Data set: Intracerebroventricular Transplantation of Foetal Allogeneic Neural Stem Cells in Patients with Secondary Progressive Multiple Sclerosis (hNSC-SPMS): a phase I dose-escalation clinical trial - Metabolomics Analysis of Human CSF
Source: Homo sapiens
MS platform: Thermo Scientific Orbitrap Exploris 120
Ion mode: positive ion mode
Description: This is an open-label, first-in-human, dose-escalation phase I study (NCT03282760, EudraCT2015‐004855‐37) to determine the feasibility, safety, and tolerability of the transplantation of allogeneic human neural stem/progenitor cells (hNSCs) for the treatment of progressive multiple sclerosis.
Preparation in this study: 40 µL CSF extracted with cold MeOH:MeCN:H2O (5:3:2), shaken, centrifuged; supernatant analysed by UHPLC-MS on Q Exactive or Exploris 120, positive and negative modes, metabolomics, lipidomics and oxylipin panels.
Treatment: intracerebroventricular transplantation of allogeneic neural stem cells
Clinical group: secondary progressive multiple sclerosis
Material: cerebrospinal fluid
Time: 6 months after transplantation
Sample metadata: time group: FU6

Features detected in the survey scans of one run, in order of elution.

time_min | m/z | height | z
1.82 | 785.8064 | 3.6e5 | -
1.82 | 891.3803 | 3.4e5 | 3
1.82 | 954.0505 | 3.1e5 | -
1.82 | 891.3141 | 3.1e5 | 3
1.82 | 953.9065 | 3.0e5 | 1
1.82 | 891.9131 | 3.0e5 | -
1.82 | 954.2648 | 2.8e5 | -
1.82 | 953.9784 | 2.8e5 | -
1.82 | 836.2316 | 2.5e5 | -
1.82 | 835.2327 | 2.0e5 | -
1.82 | 743.0957 | 1.9e5 | -
1.82 | 743.3176 | 1.9e5 | -
1.82 | 890.2465 | 1.7e5 | -
1.82 | 786.0421 | 1.7e5 | -
1.82 | 892.9790 | 1.7e5 | -
1.82 | 787.6310 | 1.5e5 | -
1.82 | 834.6696 | 1.4e5 | 2
1.82 | 830.3555 | 1.2e5 | -
1.82 | 838.9829 | 7.5e4 | -
1.82 | 682.6231 | 5.3e4 | -
1.82 | 891.7801 | 4.6e5 | -
1.82 | 955.3355 | 4.0e5 | 1
1.82 | 956.4059 | 2.2e5 | -
1.82 | 787.0427 | 1.5e5 | -
1.82 | 893.6462 | 1.5e5 | -
1.82 | 837.7303 | 1.1e5 | -
1.82 | 894.7129 | 1.1e5 | -
1.82 | 788.5713 | 9.1e4 | -
1.82 | 893.0465 | 8.9e4 | -
1.82 | 838.1067 | 8.9e4 | -
1.82 | 353.6488 | 8.7e4 | -
1.82 | 957.1190 | 8.4e4 | -
1.82 | 838.1679 | 8.2e4 | -
1.82 | 743.9846 | 8.1e4 | -
1.82 | 892.2462 | 6.4e4 | -
1.82 | 958.6197 | 5.2e4 | -
1.83 | 893.7128 | 1.2e5 | -
1.83 | 958.5494 | 7.7e4 | -
1.83 | 958.6912 | 7.3e4 | -
1.83 | 957.4774 | 1.0e5 | -
